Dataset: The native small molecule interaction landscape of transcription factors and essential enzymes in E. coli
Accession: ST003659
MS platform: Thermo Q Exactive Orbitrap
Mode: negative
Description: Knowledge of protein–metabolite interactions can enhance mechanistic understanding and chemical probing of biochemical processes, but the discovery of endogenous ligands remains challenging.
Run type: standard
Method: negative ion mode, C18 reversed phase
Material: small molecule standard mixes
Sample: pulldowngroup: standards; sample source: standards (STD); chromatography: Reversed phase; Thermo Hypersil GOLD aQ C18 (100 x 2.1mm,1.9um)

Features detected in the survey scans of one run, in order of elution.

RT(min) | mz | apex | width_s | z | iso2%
9.05 | 329.233 | 4.4e4 | 31 | - | -
9.06 | 451.254 | 4.7e4 | 147 | - | -
9.08 | 634.622 | 6.8e4 | 43 | - | -
9.08 | 231.123 | 4.3e4 | 10 | - | -
9.08 | 537.291 | 3.9e4 | 10 | - | -
9.08 | 329.197 | 3.7e4 | 5 | - | -
9.08 | 305.160 | 3.3e4 | 5 | - | -
9.10 | 345.191 | 5.0e4 | 146 | - | -
9.10 | 511.274 | 4.5e4 | 111 | - | -
9.10 | 179.034 | 4.3e4 | 61 | - | -
9.10 | 243.066 | 4.1e4 | 36 | - | -
9.10 | 383.170 | 4.0e4 | 32 | - | -
9.10 | 283.079 | 4.0e4 | 34 | - | -
9.10 | 225.149 | 3.9e4 | 12 | - | -
9.10 | 525.309 | 3.8e4 | 8 | - | -
9.11 | 167.070 | 4.4e4 | 92 | - | -
9.11 | 393.213 | 4.1e4 | 8 | - | -
9.11 | 173.081 | 4.1e4 | 47 | - | -
9.13 | 481.228 | 5.0e4 | 22 | - | -
9.13 | 287.186 | 4.7e4 | 164 | - | -
9.13 | 339.144 | 4.7e4 | 136 | - | -
9.13 | 227.053 | 4.5e4 | 65 | - | -
9.13 | 431.264 | 4.4e4 | 32 | - | -
9.13 | 313.202 | 4.1e4 | 45 | - | -
9.13 | 413.254 | 3.4e4 | 5 | - | -
9.15 | 303.181 | 4.1e4 | 24 | - | -
9.15 | 399.275 | 4.1e4 | 12 | - | -
9.15 | 457.207 | 4.0e4 | 27 | - | -
9.15 | 229.180 | 3.7e4 | 14 | - | -
9.16 | 461.275 | 4.7e4 | 50 | - | -
9.16 | 509.260 | 3.7e4 | 11 | - | -
9.18 | 325.128 | 4.5e4 | 68 | - | -
9.18 | 479.322 | 3.6e4 | 6 | - | -
9.20 | 197.993 | 4.0e4 | 19 | - | -
9.20 | 157.049 | 3.8e4 | 7 | - | -
9.20 | 345.228 | 3.6e4 | 12 | - | -
9.22 | 290.090 | 3.9e4 | 13 | - | -
9.22 | 495.244 | 3.9e4 | 10 | - | -
9.22 | 529.301 | 3.5e4 | 9 | - | -
9.27 | 525.309 | 4.2e4 | 10 | - | -
9.27 | 630.885 | 3.9e4 | 17 | - | -
9.28 | 374.190 | 3.5e4 | 6 | - | -
9.30 | 285.040 | 4.5e4 | 15 | - | -
9.30 | 411.202 | 3.7e4 | 15 | - | -
9.30 | 555.213 | 3.6e4 | 10 | - | -
9.32 | 242.220 | 3.6e4 | 7 | - | -
9.32 | 441.212 | 3.3e4 | 6 | - | -
9.34 | 228.204 | 3.8e4 | 7 | - | -
9.35 | 467.250 | 4.2e4 | 69 | - | -
9.35 | 151.039 | 4.1e4 | 12 | - | -
9.37 | 829.604 | 6.0e4 | 5 | - | -
9.37 | 365.138 | 4.0e4 | 15 | - | -
9.37 | 253.180 | 3.6e4 | 9 | - | -
9.40 | 537.291 | 4.1e4 | 39 | - | -
9.40 | 297.207 | 3.8e4 | 31 | - | -
9.42 | 494.502 | 4.7e4 | 28 | - | -
9.42 | 403.270 | 4.1e4 | 41 | - | -
9.42 | 319.176 | 3.6e4 | 9 | - | -
9.44 | 634.891 | 4.2e4 | 12 | - | -
9.44 | 595.170 | 3.7e4 | 7 | - | -
9.45 | 329.233 | 4.2e4 | 18 | - | -
9.47 | 505.301 | 4.0e4 | 10 | - | -
9.47 | 312.946 | 3.9e4 | 7 | - | -
9.47 | 509.296 | 3.5e4 | 11 | - | -
9.49 | 637.589 | 4.3e4 | 17 | - | -
9.51 | 185.045 | 3.5e4 | 6 | - | -
9.54 | 626.547 | 4.7e4 | 5 | - | -
9.54 | 229.180 | 3.5e4 | 18 | - | -
9.56 | 778.594 | 5.2e4 | 29 | - | -
9.56 | 531.280 | 4.1e4 | 12 | - | -
9.56 | 854.592 | 4.1e4 | 30 | - | -
9.56 | 334.158 | 3.9e4 | 20 | - | -
9.56 | 432.232 | 3.4e4 | 30 | - | -
9.57 | 427.197 | 4.4e4 | 77 | - | -
9.59 | 567.301 | 4.2e4 | 21 | - | -
9.59 | 647.634 | 3.9e4 | 10 | - | -
9.59 | 157.049 | 3.7e4 | 29 | - | -
9.59 | 325.128 | 3.6e4 | 9 | - | -
9.61 | 287.071 | 4.3e4 | 14 | - | -
9.61 | 441.213 | 3.9e4 | 9 | - | -
9.61 | 395.316 | 3.7e4 | 4 | - | -
9.61 | 508.517 | 3.6e4 | 9 | - | -
9.62 | 630.886 | 4.2e4 | 12 | - | -
9.62 | 437.202 | 3.6e4 | 9 | - | -
9.62 | 299.222 | 3.5e4 | 9 | - | -
9.64 | 353.197 | 3.9e4 | 22 | - | -
9.66 | 549.327 | 3.9e4 | 24 | - | -
9.68 | 308.081 | 4.6e4 | 13 | - | -
9.68 | 318.163 | 4.3e4 | 143 | - | -
9.68 | 369.264 | 4.0e4 | 29 | - | -
9.68 | 166.935 | 3.1e4 | 7 | - | -
9.69 | 297.170 | 5.0e4 | 153 | - | -
9.69 | 413.181 | 3.7e4 | 7 | - | -
9.69 | 441.249 | 3.7e4 | 14 | - | -
9.69 | 345.228 | 3.4e4 | 8 | - | -
9.69 | 311.186 | 3.3e4 | 14 | - | -
9.73 | 296.950 | 3.4e4 | 6 | - | -
9.74 | 487.228 | 4.0e4 | 19 | - | -
9.74 | 620.857 | 3.6e4 | 12 | - | -
9.78 | 243.066 | 3.9e4 | 8 | - | -
9.78 | 438.891 | 3.2e4 | 9 | - | -
9.80 | 704.814 | 3.4e4 | 8 | - | -
9.83 | 334.158 | 3.8e4 | 13 | - | -
9.85 | 369.155 | 4.4e4 | 5 | - | -
9.85 | 425.363 | 3.9e4 | 10 | - | -
9.85 | 374.190 | 3.4e4 | 9 | - | -
9.86 | 208.996 | 3.4e4 | 8 | - | -
9.86 | 299.222 | 3.3e4 | 8 | - | -
